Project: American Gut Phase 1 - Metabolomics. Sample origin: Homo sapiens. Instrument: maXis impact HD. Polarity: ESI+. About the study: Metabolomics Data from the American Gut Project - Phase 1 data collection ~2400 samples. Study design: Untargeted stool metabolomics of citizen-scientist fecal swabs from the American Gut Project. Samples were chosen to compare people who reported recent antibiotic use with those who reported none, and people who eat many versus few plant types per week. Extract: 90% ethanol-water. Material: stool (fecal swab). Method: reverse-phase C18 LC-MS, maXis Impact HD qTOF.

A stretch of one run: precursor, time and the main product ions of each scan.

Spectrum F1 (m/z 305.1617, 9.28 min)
- 151.943 57
- 169.076 86
- 212.234 74
- 257.088 64
- 291.142 48
- 303.101 100
- 303.134 98

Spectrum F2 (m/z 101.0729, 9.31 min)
- 100.076 28
- 101.072 100
- 101.437 4

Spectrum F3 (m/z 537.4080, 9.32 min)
- 101.070 37
- 198.911 13
- 281.296 14
- 282.280 36
- 282.348 10
- 299.300 14
- 300.307 19
- 331.068 10
- 376.826 9
- 537.414 100

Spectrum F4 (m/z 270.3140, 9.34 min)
- 85.101 6
- 125.135 7
- 149.043 5
- 184.069 4
- 226.861 10
- 228.118 4
- 270.317 100

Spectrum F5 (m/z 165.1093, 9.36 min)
- 83.058 10
- 123.089 5
- 124.085 79
- 124.114 7
- 125.072 5
- 125.089 16
- 136.085 13
- 148.087 10
- 151.075 7
- 165.113 100

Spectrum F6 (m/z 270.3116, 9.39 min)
- 125.085 5
- 127.168 4
- 151.082 8
- 159.021 7
- 185.074 9
- 197.063 4
- 226.237 6
- 230.141 8
- 252.120 6
- 270.314 100

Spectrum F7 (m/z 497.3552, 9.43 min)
- 98.984 43
- 101.066 10
- 180.906 8
- 267.179 9
- 268.271 10
- 436.375 11
- 457.324 12
- 494.569 100
- 495.567 48
- 497.355 11

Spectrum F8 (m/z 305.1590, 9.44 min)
- 125.082 5
- 127.072 6
- 136.085 8
- 189.169 6
- 194.079 6
- 213.242 6
- 244.110 9
- 289.120 7
- 303.135 8
- 305.158 100

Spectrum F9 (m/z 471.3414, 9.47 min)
- 104.994 11
- 233.120 3
- 252.048 3
- 352.184 3
- 463.783 3
- 468.343 3
- 468.391 3
- 469.258 3
- 469.357 4
- 471.340 100

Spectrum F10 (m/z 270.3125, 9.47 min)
- 85.107 16
- 101.070 7
- 114.135 7
- 124.091 11
- 148.081 5
- 149.067 7
- 192.113 7
- 243.088 8
- 251.079 9
- 270.313 100

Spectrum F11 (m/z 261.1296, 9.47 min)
- 79.054 5
- 95.049 5
- 122.092 5
- 134.095 4
- 163.123 4
- 164.113 4
- 188.085 3
- 261.130 100

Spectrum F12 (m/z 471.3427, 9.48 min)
- 80.944 6
- 104.991 12
- 211.055 3
- 435.350 4
- 451.350 4
- 468.283 5
- 469.203 4
- 469.299 3
- 469.422 4
- 471.338 100

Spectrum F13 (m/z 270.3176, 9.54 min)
- 85.106 6
- 213.154 3
- 230.129 4
- 231.124 3
- 270.314 100

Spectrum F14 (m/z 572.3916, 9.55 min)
- 190.025 7
- 224.066 7
- 226.954 9
- 273.159 9
- 277.067 7
- 371.240 8
- 569.315 13
- 569.406 9
- 570.417 14
- 572.392 100

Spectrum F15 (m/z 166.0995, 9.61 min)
- 83.061 3
- 84.046 10
- 107.056 3
- 123.077 6
- 124.086 64
- 125.075 8
- 148.089 6
- 166.098 100

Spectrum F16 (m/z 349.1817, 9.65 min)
- 173.090 5
- 188.071 5
- 212.997 7
- 227.207 4
- 332.234 4
- 347.162 12
- 347.259 8
- 349.185 100

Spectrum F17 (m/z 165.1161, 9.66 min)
- 83.061 4
- 124.085 100
- 125.074 9
- 147.076 6
- 148.087 30
- 149.061 5

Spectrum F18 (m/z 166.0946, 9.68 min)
- 82.024 2
- 108.068 4
- 124.086 62
- 125.071 5
- 125.084 4
- 126.062 3
- 137.071 4
- 137.105 3
- 148.085 8
- 166.098 100

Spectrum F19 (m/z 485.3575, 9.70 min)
- 104.993 13
- 118.090 8
- 119.008 18
- 415.434 9
- 467.366 6
- 472.396 8
- 481.474 7
- 483.082 9
- 483.384 13
- 485.358 100

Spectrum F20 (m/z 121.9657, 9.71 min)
- 82.067 100

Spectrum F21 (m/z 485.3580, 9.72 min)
- 98.985 7
- 241.189 12
- 252.872 8
- 276.030 8
- 321.119 7
- 414.941 9
- 424.315 8
- 482.205 8
- 483.297 7
- 485.354 100

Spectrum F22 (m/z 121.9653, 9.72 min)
- 121.069 17
- 121.965 43
- 122.014 21
- 122.070 21
- 122.097 100

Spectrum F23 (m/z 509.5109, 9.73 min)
- 99.077 12
- 226.108 18
- 253.265 24
- 254.246 100
- 255.253 23
- 281.292 18
- 282.279 33
- 283.285 13
- 299.308 55
- 507.328 15

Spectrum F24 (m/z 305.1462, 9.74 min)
- 80.947 40
- 94.920 49
- 95.004 68
- 158.962 38
- 168.038 42
- 186.074 42
- 212.238 100
- 264.084 51
- 275.114 51
- 303.143 95

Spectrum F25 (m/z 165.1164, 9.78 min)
- 83.061 32
- 123.085 9
- 124.087 100
- 125.083 11
- 133.091 6
- 147.086 7
- 148.091 6

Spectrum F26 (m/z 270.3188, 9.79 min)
- 85.102 11
- 154.036 5
- 186.065 4
- 225.078 5
- 229.133 4
- 230.143 6
- 231.126 4
- 245.138 3
- 270.316 100

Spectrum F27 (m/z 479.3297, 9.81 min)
- 89.057 6
- 98.985 24
- 106.950 8
- 124.935 9
- 247.051 7
- 311.129 8
- 400.310 7
- 443.014 5
- 453.325 6
- 479.325 100

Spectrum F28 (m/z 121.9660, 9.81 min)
- 121.071 37
- 121.965 46
- 122.078 100

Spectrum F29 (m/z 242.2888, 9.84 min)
- 82.067 38
- 85.101 100
- 175.031 29
- 184.972 34
- 220.077 62

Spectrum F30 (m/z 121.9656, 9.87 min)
- 77.613 100
- 121.966 71

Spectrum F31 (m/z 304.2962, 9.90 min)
- 91.051 100
- 113.096 45
- 128.030 62
- 128.956 53
- 158.097 49
- 171.038 55
- 190.016 62
- 212.240 85
- 259.076 51
- 287.108 60

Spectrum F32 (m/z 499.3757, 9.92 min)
- 133.023 37
- 158.963 13
- 203.126 8
- 223.118 7
- 226.949 11
- 365.269 6
- 457.346 16
- 458.345 7
- 496.294 9
- 499.374 100

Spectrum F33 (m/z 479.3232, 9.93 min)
- 124.935 4
- 140.974 4
- 151.077 4
- 190.999 4
- 253.098 4
- 298.070 5
- 336.956 5
- 435.185 4
- 462.402 4
- 479.324 100

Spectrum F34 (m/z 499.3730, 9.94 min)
- 104.992 7
- 133.021 23
- 211.045 6
- 267.066 6
- 302.832 6
- 457.326 6
- 480.982 7
- 496.329 8
- 496.598 7
- 499.376 100

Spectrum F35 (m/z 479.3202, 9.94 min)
- 98.984 70
- 124.940 100
- 223.119 31
- 241.081 45
- 242.031 43
- 267.171 30
- 313.132 43
- 435.373 32
- 476.246 39
- 477.305 55

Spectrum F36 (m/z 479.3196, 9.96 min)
- 80.948 8
- 98.984 19
- 124.936 6
- 136.998 6
- 211.014 6
- 267.172 6
- 311.107 6
- 311.138 9
- 435.356 15
- 479.321 100

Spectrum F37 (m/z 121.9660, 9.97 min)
- 104.048 15
- 121.966 100

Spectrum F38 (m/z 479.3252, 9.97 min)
- 98.982 13
- 254.052 5
- 267.175 7
- 311.130 11
- 312.131 6
- 401.209 4
- 431.248 7
- 435.359 20
- 476.299 6
- 479.323 100

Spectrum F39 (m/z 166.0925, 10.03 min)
- 83.053 5
- 124.086 100
- 125.083 27
- 125.964 3
- 135.084 5
- 147.094 4

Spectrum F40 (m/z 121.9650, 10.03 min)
- 95.049 100

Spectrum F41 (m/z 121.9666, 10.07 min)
- 121.065 12
- 121.966 100
- 122.079 19
- 122.097 57

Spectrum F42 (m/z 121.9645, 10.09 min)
- 121.966 100
- 122.070 56
- 122.088 34

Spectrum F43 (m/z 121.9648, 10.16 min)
- 83.051 10
- 106.071 10
- 121.966 100

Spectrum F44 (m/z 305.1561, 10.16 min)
- 87.975 5
- 91.054 9
- 150.199 5
- 155.961 6
- 168.036 11
- 190.013 5
- 212.240 27
- 213.234 6
- 259.004 13
- 305.158 100

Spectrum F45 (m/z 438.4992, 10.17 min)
- 98.984 57
- 100.989 23
- 152.006 10
- 155.964 15
- 189.049 11
- 190.024 11
- 203.132 9
- 216.076 10
- 370.206 9
- 438.505 100

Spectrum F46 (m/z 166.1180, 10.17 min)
- 84.051 5
- 93.035 3
- 99.052 4
- 108.081 5
- 124.086 100
- 125.084 6
- 137.101 5
- 147.987 5
- 148.085 10

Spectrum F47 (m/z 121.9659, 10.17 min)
- 103.956 5
- 118.939 4
- 121.967 100

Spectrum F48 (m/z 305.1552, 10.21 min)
- 82.025 7
- 104.012 7
- 151.008 10
- 174.058 6
- 190.020 18
- 212.231 8
- 258.010 9
- 261.038 6
- 303.142 12
- 305.155 100

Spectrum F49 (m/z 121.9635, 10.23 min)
- 103.955 10
- 121.965 100

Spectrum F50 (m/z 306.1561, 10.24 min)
- 91.054 23
- 152.007 15
- 170.029 8
- 189.082 8
- 212.235 13
- 261.131 10
- 286.967 12
- 304.303 100
- 306.157 20

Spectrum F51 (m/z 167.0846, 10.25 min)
- 84.045 9
- 85.044 7
- 109.073 5
- 121.077 5
- 124.086 100
- 125.085 19
- 138.099 5

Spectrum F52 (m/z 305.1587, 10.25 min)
- 87.969 4
- 104.006 5
- 125.034 4
- 168.039 4
- 170.035 7
- 190.020 8
- 212.240 7
- 303.144 12
- 303.196 5
- 305.154 100

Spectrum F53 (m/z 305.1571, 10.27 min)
- 91.054 11
- 152.016 3
- 155.963 4
- 190.018 5
- 212.238 10
- 229.135 3
- 248.076 3
- 298.986 4
- 303.147 6
- 305.156 100

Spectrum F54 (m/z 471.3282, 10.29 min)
- 87.977 8
- 215.999 8
- 230.921 8
- 233.027 9
- 315.101 8
- 375.711 11
- 444.335 9
- 448.951 8
- 469.314 15
- 471.333 100

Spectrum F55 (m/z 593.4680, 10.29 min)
- 148.016 7
- 232.983 9
- 346.237 8
- 423.132 7
- 532.997 7
- 582.873 9
- 590.368 12
- 590.429 12
- 591.474 9
- 593.475 100

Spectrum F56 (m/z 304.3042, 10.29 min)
- 90.976 42
- 91.054 71
- 151.009 45
- 169.035 43
- 190.018 100
- 212.238 77
- 288.113 43
- 301.135 38
- 302.266 43
- 302.298 63

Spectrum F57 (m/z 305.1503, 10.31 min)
- 135.086 29
- 145.025 30
- 148.012 25
- 168.038 100
- 190.020 64
- 212.235 68
- 215.003 29
- 258.005 41
- 303.128 47
- 303.145 55

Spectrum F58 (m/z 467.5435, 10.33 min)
- 89.062 15
- 132.992 12
- 298.969 12
- 386.972 14
- 401.002 11
- 426.988 12
- 443.334 15
- 465.235 24
- 465.373 23
- 467.540 100

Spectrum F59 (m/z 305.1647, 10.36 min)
- 91.053 100
- 168.037 47
- 169.033 18
- 171.989 16
- 190.019 35
- 197.082 16
- 212.232 43
- 235.044 20
- 303.140 37

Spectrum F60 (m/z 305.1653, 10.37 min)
- 156.958 28
- 168.042 76
- 170.017 28
- 190.020 100
- 212.234 95
- 213.243 20
- 246.152 43
- 295.201 52
- 303.138 54
- 303.304 46

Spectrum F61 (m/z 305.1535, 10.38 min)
- 87.978 6
- 90.976 4
- 91.053 6
- 104.012 4
- 168.037 14
- 172.045 4
- 190.021 9
- 212.236 8
- 303.153 5
- 305.155 100

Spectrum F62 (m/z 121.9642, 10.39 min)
- 83.059 8
- 121.966 100

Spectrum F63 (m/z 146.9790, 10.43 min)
- 80.950 2
- 104.048 5
- 123.964 100
- 133.961 23
- 146.979 27

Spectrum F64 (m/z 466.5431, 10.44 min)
- 97.099 23
- 107.087 19
- 120.986 28
- 147.013 100
- 158.967 20
- 162.994 24
- 300.181 20
- 345.234 19
- 427.002 24
- 463.273 24

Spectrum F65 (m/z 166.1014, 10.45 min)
- 83.060 10
- 84.043 5
- 96.080 3
- 121.074 4
- 123.027 5
- 124.087 91
- 125.082 11
- 130.062 8
- 148.086 9
- 166.097 100

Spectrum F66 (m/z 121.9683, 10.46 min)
- 98.950 8
- 121.965 100
